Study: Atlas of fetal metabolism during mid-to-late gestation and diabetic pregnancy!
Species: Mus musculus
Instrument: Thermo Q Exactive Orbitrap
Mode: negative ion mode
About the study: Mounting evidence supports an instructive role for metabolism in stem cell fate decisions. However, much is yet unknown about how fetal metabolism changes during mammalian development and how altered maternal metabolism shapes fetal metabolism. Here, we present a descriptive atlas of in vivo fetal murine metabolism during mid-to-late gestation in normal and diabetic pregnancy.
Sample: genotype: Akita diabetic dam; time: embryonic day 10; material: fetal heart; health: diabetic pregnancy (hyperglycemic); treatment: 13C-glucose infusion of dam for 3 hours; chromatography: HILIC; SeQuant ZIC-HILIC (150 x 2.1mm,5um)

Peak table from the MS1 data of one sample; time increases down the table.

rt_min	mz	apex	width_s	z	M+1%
14.31	226.994	1.2e4	14	-	-
14.37	150.937	2.0e4	145	-	-
14.37	183.003	1.6e4	21	-	-
14.37	330.913	1.5e4	108	-	-
14.37	430.873	1.5e4	106	-	-
14.43	134.960	5.2e4	277	-	-
14.43	173.957	3.9e4	112	-	-
14.43	105.935	3.6e4	17	-	-
14.43	123.945	3.0e4	24	-	-
14.43	114.951	2.2e4	297	-	-
14.49	94.992	3.0e5	42	-	-
14.49	242.978	4.0e4	21	-	-
14.49	148.961	2.9e4	145	-	-
14.55	182.988	1.1e5	21	-	-
14.55	235.953	4.5e4	63	-	-
14.55	214.933	1.6e4	141	-	-
14.55	215.047	1.6e4	162	-	-
14.55	315.885	1.3e4	77	-	-
14.55	307.995	1.3e4	159	-	-
14.55	328.888	1.3e4	63	-	-
14.60	250.948	1.9e5	127	-	-
14.60	172.970	1.7e5	127	-	-
14.60	154.946	5.8e4	112	-	-
14.60	184.934	4.2e4	84	-	-
14.60	336.868	3.2e4	127	-	-
14.60	96.959	2.0e4	52	-	-
14.60	152.983	1.3e4	109	-	-
14.60	212.950	1.2e4	92	-	-
14.66	94.992	3.3e5	18	-	-
14.66	328.925	1.4e5	109	1	17
14.66	182.936	1.3e5	84	-	-
14.66	250.037	7.7e4	169	-	-
14.66	184.931	3.6e4	28	-	-
14.66	172.916	2.9e4	138	-	-
14.66	251.947	2.1e4	120	-	-
14.66	190.918	2.1e4	135	-	-
14.66	209.893	1.9e4	21	-	-
14.66	388.854	1.3e4	81	-	-
14.66	156.939	1.3e4	165	-	-
14.66	290.017	1.2e4	142	-	-
14.66	270.893	1.2e4	88	-	-
14.66	198.908	1.1e4	21	-	-
14.72	398.824	8.1e4	24	-	-
14.72	314.886	7.7e4	105	-	-
14.72	154.959	4.5e4	134	-	-
14.72	232.924	4.3e4	95	-	-
14.72	174.954	2.9e4	127	-	-
14.72	414.845	2.6e4	77	-	-
14.72	392.864	2.4e4	91	-	-
14.72	420.806	2.3e4	24	-	-
14.72	94.970	2.0e4	74	-	-
14.72	141.965	1.8e4	148	-	-
14.72	234.926	1.3e4	145	-	-
14.72	442.788	1.2e4	14	-	-
14.78	206.046	9.0e4	172	-	-
14.78	354.879	4.8e4	73	-	-
14.78	305.994	1.8e4	116	-	-
14.78	172.976	1.5e4	74	-	-
14.78	95.004	1.4e4	159	-	-
14.78	316.882	1.3e4	46	-	-
14.78	156.954	1.2e4	120	-	-
14.78	242.914	1.2e4	142	-	-
14.78	173.969	1.1e4	95	-	-
14.84	254.919	1.2e5	108	-	-
14.84	182.991	1.2e5	56	-	-
14.84	184.989	3.9e4	116	-	-
14.84	360.888	2.3e4	166	-	-
14.84	252.944	1.8e4	109	-	-
14.84	346.877	1.4e4	49	-	-
14.84	312.172	1.2e4	273	-	-
14.84	198.949	1.2e4	87	-	-
14.90	156.942	2.5e5	152	-	-
14.90	258.892	3.0e4	141	-	-
14.95	140.965	1.3e5	169	-	-
14.95	184.895	2.5e4	39	-	-
14.95	234.932	1.9e4	109	-	-
14.95	255.919	1.8e4	84	-	-
14.95	236.921	1.5e4	142	-	-
14.95	296.901	1.2e4	25	-	-
15.02	194.952	1.0e5	87	-	-
15.02	276.902	2.3e4	66	-	-
15.02	165.942	2.2e4	148	-	-
15.02	156.951	2.1e4	62	-	-
15.02	224.947	1.7e4	80	-	-
15.02	155.107	1.4e4	46	-	-
15.02	238.948	1.1e4	123	-	-
15.02	269.212	1.1e4	252	-	-
15.07	222.915	1.9e5	83	-	-
15.07	185.027	2.8e4	118	-	-
15.07	206.937	2.6e4	87	-	-
15.07	280.882	2.2e4	38	-	-
15.07	280.873	2.2e4	56	-	-
15.07	520.809	1.5e4	56	-	-
15.07	304.860	1.4e4	45	-	-
15.07	370.852	1.2e4	21	-	-
15.13	294.912	3.6e4	49	-	-
15.13	240.890	2.1e4	73	-	-
15.13	356.867	1.5e4	94	-	-
15.13	256.916	1.3e4	84	-	-
15.19	180.957	1.2e5	119	1	11
15.19	262.908	6.9e4	52	-	-
15.19	376.861	3.7e4	63	-	-
15.19	183.000	2.9e4	42	-	-
15.19	286.922	2.7e4	31	-	-
15.19	346.845	1.8e4	34	-	-
15.19	442.832	1.7e4	42	-	-
15.19	170.101	1.6e4	130	-	-
15.19	420.852	1.4e4	46	-	-
15.19	372.877	1.4e4	102	-	-
15.19	167.943	1.4e4	108	-	-
15.19	282.905	1.3e4	63	-	-
15.19	355.878	1.2e4	35	-	-
15.25	94.992	3.7e5	51	-	-
15.25	290.029	4.8e4	94	-	-
15.25	288.896	3.4e4	56	-	-
15.25	72.968	3.1e4	97	-	-
15.25	272.019	2.9e4	90	-	-
15.25	344.853	2.3e4	42	-	-
15.25	260.880	1.7e4	34	-	-
15.25	316.893	1.7e4	31	-	-
15.25	393.956	1.2e4	25	-	-
15.31	204.913	2.2e5	45	-	-
15.31	246.930	1.3e5	52	1	14
15.31	234.945	4.0e4	38	-	-
15.31	146.965	2.8e4	35	-	-
15.31	342.873	2.7e4	31	-	-
15.31	260.923	2.4e4	42	-	-
15.31	238.891	2.3e4	21	-	-
15.31	189.958	2.3e4	69	-	-
15.31	460.843	1.6e4	35	-	-
15.31	450.816	1.5e4	28	-	-
15.31	326.851	1.4e4	31	-	-
15.31	386.847	1.4e4	21	-	-
15.31	299.888	1.3e4	21	-	-
15.31	356.001	1.3e4	38	-	-
15.31	235.904	1.1e4	49	-	-
15.36	244.906	1.8e5	35	-	-
15.36	224.915	1.1e5	52	-	-
15.36	312.011	6.7e4	49	-	-
15.36	182.896	6.7e4	28	-	-
15.36	312.902	5.6e4	41	-	-
15.36	306.897	5.3e4	49	-	-
15.36	426.856	2.8e4	28	-	-
15.36	227.915	1.9e4	34	-	-
15.36	231.915	1.9e4	66	-	-
15.36	271.908	1.8e4	49	-	-
15.36	206.911	1.8e4	42	-	-
15.36	295.923	1.7e4	17	-	-
15.36	312.876	1.2e4	21	-	-
15.36	432.815	1.2e4	24	-	-
15.42	310.878	1.6e5	34	-	-
15.42	328.879	1.2e5	41	-	-
15.42	264.908	8.4e4	48	-	-
15.42	434.842	5.9e4	24	-	-
15.42	377.983	5.5e4	38	-	-
15.42	330.880	5.1e4	20	-	-
15.42	352.894	4.6e4	35	-	-
15.42	160.948	3.8e4	100	-	-
15.42	300.917	3.8e4	31	-	-
15.42	417.975	2.5e4	24	-	-
15.42	247.912	2.2e4	35	-	-
15.42	308.882	1.2e4	24	-	-
15.48	291.895	1.4e5	17	-	-
15.48	416.842	1.4e5	20	-	-
15.48	344.877	1.3e5	17	-	-
15.48	350.870	1.2e5	27	-	-
15.48	394.850	1.1e5	20	-	-
15.48	182.935	1.1e5	27	-	-
15.48	303.902	9.3e4	13	-	-
15.48	370.872	8.2e4	17	-	-
15.48	456.834	6.4e4	17	-	-
15.48	250.920	6.1e4	27	-	-
15.48	436.845	5.3e4	17	-	-
15.48	500.814	4.9e4	14	-	-
15.48	418.866	4.2e4	14	-	-
15.48	283.906	3.8e4	10	-	-
15.48	239.929	3.4e4	17	-	-
15.48	238.913	3.4e4	14	-	-
15.48	378.873	2.8e4	17	-	-
15.48	313.902	2.6e4	13	-	-
15.48	421.850	2.5e4	17	-	-
15.48	304.901	2.4e4	31	-	-
15.48	458.827	2.2e4	17	-	-
15.53	364.873	1.2e5	13	-	-
15.53	450.842	1.0e5	13	-	-
15.53	397.859	9.9e4	13	-	-
15.53	182.957	9.8e4	44	-	-
15.53	336.888	8.5e4	13	-	-
15.53	373.885	8.4e4	13	-	-
15.53	356.885	8.0e4	17	-	-
15.53	183.031	7.9e4	23	-	-
15.53	417.855	7.8e4	23	-	-
15.53	311.891	7.7e4	17	-	-
15.53	495.836	6.9e4	26	-	-
15.53	462.849	6.9e4	13	-	-
15.53	409.867	6.0e4	13	-	-
15.53	522.806	5.4e4	13	-	-
15.53	258.909	5.3e4	20	-	-
15.53	366.886	5.2e4	23	-	-
15.53	384.876	5.0e4	17	-	-
